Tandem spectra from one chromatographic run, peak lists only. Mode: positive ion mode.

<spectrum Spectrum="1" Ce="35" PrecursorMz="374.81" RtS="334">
<mz>290.82</mz>
<rel_int>1000</rel_int>
</spectrum>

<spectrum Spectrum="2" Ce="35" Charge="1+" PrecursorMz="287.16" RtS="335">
<mz>125.31 150.97 157.02 161.02 168.06 168.96 185.16 186.10 197.11 212.89 215.30 223.48 225.06 241.29 243.18 251.09 259.30 269.17</mz>
<rel_int>113 54 63 68 83 176 383 1000 217 416 168 83 67 133 537 41 104 395</rel_int>
</spectrum>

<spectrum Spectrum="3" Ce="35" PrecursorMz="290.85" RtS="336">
<mz>206.87</mz>
<rel_int>1000</rel_int>
</spectrum>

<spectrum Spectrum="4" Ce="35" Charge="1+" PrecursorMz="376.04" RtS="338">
<mz>307.96</mz>
<rel_int>1000</rel_int>
</spectrum>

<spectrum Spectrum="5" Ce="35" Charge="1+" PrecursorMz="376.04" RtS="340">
<mz>307.99</mz>
<rel_int>1000</rel_int>
</spectrum>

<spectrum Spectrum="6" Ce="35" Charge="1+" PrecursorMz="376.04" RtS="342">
<mz>307.96</mz>
<rel_int>1000</rel_int>
</spectrum>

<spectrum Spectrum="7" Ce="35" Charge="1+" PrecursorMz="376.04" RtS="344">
<mz>307.96</mz>
<rel_int>1000</rel_int>
</spectrum>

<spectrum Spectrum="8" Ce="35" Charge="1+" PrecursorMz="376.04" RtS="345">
<mz>307.98</mz>
<rel_int>1000</rel_int>
</spectrum>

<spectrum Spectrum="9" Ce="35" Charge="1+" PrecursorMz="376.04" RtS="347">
<mz>307.94</mz>
<rel_int>1000</rel_int>
</spectrum>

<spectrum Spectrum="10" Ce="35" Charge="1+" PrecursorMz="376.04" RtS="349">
<mz>307.96</mz>
<rel_int>1000</rel_int>
</spectrum>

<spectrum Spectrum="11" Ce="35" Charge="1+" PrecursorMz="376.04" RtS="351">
<mz>307.95</mz>
<rel_int>1000</rel_int>
</spectrum>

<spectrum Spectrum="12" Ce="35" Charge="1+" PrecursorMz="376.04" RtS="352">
<mz>307.95</mz>
<rel_int>1000</rel_int>
</spectrum>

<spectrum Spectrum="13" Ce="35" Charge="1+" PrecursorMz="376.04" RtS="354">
<mz>307.98</mz>
<rel_int>1000</rel_int>
</spectrum>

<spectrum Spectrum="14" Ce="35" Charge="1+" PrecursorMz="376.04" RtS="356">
<mz>307.98</mz>
<rel_int>1000</rel_int>
</spectrum>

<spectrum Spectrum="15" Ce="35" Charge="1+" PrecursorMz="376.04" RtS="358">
<mz>307.97</mz>
<rel_int>1000</rel_int>
</spectrum>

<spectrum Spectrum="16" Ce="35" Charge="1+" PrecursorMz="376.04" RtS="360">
<mz>307.96</mz>
<rel_int>1000</rel_int>
</spectrum>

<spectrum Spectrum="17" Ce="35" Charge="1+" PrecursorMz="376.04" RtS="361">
<mz>307.97</mz>
<rel_int>1000</rel_int>
</spectrum>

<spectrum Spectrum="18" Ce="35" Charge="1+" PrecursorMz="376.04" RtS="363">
<mz>307.99</mz>
<rel_int>1000</rel_int>
</spectrum>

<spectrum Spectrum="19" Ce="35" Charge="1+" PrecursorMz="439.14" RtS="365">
<mz>277.12</mz>
<rel_int>1000</rel_int>
</spectrum>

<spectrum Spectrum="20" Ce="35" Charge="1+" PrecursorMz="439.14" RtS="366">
<mz>277.13</mz>
<rel_int>1000</rel_int>
</spectrum>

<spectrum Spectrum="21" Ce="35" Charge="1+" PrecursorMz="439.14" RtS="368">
<mz>277.10</mz>
<rel_int>1000</rel_int>
</spectrum>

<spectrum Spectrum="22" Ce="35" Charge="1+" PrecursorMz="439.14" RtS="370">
<mz>277.12</mz>
<rel_int>1000</rel_int>
</spectrum>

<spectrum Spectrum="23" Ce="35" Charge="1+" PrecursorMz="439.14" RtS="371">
<mz>277.12</mz>
<rel_int>1000</rel_int>
</spectrum>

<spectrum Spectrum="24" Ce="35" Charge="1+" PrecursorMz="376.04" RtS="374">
<mz>307.98</mz>
<rel_int>1000</rel_int>
</spectrum>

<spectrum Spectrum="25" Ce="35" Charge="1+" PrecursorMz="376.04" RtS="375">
<mz>307.94</mz>
<rel_int>1000</rel_int>
</spectrum>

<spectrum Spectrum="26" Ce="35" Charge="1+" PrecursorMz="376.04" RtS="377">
<mz>307.96</mz>
<rel_int>1000</rel_int>
</spectrum>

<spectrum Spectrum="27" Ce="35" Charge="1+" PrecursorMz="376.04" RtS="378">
<mz>307.97</mz>
<rel_int>1000</rel_int>
</spectrum>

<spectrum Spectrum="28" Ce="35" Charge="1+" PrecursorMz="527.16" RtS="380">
<mz>365.14</mz>
<rel_int>1000</rel_int>
</spectrum>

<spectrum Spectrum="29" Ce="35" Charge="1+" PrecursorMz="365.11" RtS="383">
<mz>185.04 203.04</mz>
<rel_int>660 1000</rel_int>
</spectrum>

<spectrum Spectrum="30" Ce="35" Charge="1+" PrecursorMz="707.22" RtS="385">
<mz>424.75 425.41 455.10 520.46 527.28 535.17 545.38 647.72 661.10 689.34</mz>
<rel_int>465 215 365 533 269 356 1000 337 150 510</rel_int>
</spectrum>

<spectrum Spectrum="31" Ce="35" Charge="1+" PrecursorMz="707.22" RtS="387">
<mz>271.37 365.23 383.29 425.20 448.13 454.64 485.04 494.05 495.30 527.26 528.37 545.25 606.44 690.16</mz>
<rel_int>239 138 159 1000 98 154 258 211 231 642 172 433 293 170</rel_int>
</spectrum>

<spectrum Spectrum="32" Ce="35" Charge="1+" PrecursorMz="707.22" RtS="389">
<mz>351.15 365.22 381.18 425.20 463.36 525.19 527.22 536.25 543.81 545.01 545.63 627.23</mz>
<rel_int>281 211 187 345 312 234 552 495 179 1000 508 165</rel_int>
</spectrum>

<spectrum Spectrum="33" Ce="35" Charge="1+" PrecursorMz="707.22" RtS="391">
<mz>275.29 293.84 365.34 425.11 480.97 485.11 513.54 535.87 599.45 602.83 621.83 674.85 679.88 689.29</mz>
<rel_int>474 160 682 271 252 1000 750 611 284 158 314 849 302 344</rel_int>
</spectrum>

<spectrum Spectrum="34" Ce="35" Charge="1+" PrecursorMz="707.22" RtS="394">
<mz>238.29 350.73 365.20 378.37 424.91 440.93 454.10 455.14 484.83 507.40 525.36 535.55 536.25 539.37 544.39 544.99 557.20 587.00 647.23 688.34 690.45</mz>
<rel_int>55 43 1000 48 585 48 70 48 282 58 119 106 146 72 78 145 133 67 135 92 52</rel_int>
</spectrum>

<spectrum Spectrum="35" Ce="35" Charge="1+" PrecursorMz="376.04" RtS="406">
<mz>307.97</mz>
<rel_int>1000</rel_int>
</spectrum>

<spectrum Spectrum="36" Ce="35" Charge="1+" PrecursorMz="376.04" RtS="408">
<mz>307.97</mz>
<rel_int>1000</rel_int>
</spectrum>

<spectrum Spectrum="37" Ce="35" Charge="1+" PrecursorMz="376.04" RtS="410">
<mz>307.95</mz>
<rel_int>1000</rel_int>
</spectrum>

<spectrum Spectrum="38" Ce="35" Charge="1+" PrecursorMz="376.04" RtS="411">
<mz>307.98</mz>
<rel_int>1000</rel_int>
</spectrum>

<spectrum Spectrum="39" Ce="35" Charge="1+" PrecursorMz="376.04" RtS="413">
<mz>307.92</mz>
<rel_int>1000</rel_int>
</spectrum>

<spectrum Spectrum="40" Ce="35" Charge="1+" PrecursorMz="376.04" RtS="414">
<mz>307.96</mz>
<rel_int>1000</rel_int>
</spectrum>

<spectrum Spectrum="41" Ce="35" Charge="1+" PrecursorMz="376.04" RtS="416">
<mz>307.97</mz>
<rel_int>1000</rel_int>
</spectrum>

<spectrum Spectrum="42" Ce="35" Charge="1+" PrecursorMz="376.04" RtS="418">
<mz>307.97</mz>
<rel_int>1000</rel_int>
</spectrum>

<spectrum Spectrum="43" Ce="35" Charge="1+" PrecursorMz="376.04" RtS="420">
<mz>307.97</mz>
<rel_int>1000</rel_int>
</spectrum>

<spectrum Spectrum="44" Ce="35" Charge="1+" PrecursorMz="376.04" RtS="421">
<mz>307.98</mz>
<rel_int>1000</rel_int>
</spectrum>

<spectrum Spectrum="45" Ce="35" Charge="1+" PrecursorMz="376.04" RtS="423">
<mz>307.96</mz>
<rel_int>1000</rel_int>
</spectrum>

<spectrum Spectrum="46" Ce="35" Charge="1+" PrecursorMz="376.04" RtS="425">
<mz>308.00</mz>
<rel_int>1000</rel_int>
</spectrum>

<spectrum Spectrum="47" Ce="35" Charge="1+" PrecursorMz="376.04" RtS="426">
<mz>307.96</mz>
<rel_int>1000</rel_int>
</spectrum>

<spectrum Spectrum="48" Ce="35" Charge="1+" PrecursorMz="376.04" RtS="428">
<mz>307.99</mz>
<rel_int>1000</rel_int>
</spectrum>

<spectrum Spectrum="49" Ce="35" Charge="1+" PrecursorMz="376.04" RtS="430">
<mz>307.96</mz>
<rel_int>1000</rel_int>
</spectrum>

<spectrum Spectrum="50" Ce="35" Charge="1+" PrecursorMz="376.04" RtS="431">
<mz>307.97</mz>
<rel_int>1000</rel_int>
</spectrum>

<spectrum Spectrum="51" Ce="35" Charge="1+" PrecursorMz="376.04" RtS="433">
<mz>307.95</mz>
<rel_int>1000</rel_int>
</spectrum>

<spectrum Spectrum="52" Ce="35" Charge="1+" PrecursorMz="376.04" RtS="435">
<mz>307.98</mz>
<rel_int>1000</rel_int>
</spectrum>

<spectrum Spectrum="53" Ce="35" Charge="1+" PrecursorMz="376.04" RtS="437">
<mz>307.98</mz>
<rel_int>1000</rel_int>
</spectrum>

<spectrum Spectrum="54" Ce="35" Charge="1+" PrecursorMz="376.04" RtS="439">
<mz>307.97</mz>
<rel_int>1000</rel_int>
</spectrum>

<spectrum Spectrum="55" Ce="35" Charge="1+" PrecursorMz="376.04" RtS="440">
<mz>307.96</mz>
<rel_int>1000</rel_int>
</spectrum>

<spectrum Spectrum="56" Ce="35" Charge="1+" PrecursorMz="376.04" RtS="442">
<mz>307.99</mz>
<rel_int>1000</rel_int>
</spectrum>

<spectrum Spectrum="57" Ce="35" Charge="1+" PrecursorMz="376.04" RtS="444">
<mz>307.97</mz>
<rel_int>1000</rel_int>
</spectrum>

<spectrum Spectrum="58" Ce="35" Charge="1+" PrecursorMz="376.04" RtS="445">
<mz>307.95</mz>
<rel_int>1000</rel_int>
</spectrum>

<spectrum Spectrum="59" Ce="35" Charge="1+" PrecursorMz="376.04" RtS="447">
<mz>307.94</mz>
<rel_int>1000</rel_int>
</spectrum>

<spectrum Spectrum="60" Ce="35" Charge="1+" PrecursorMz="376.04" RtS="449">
<mz>307.96</mz>
<rel_int>1000</rel_int>
</spectrum>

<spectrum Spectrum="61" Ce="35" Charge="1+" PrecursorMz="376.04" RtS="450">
<mz>307.96</mz>
<rel_int>1000</rel_int>
</spectrum>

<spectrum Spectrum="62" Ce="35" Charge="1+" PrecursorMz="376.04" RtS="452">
<mz>307.95</mz>
<rel_int>1000</rel_int>
</spectrum>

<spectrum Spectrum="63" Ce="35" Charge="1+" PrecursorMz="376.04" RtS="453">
<mz>307.98</mz>
<rel_int>1000</rel_int>
</spectrum>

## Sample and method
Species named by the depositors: Jatropha curcas
Acquired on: LTQ-FT (Thermo Fisher Scientific)
Sample: tissue: leaf; organism: Jatropha curcas; isolate: KDRI2022_MSR1_SSP003
Study: Jatropha curcas leaf metabolite analysis
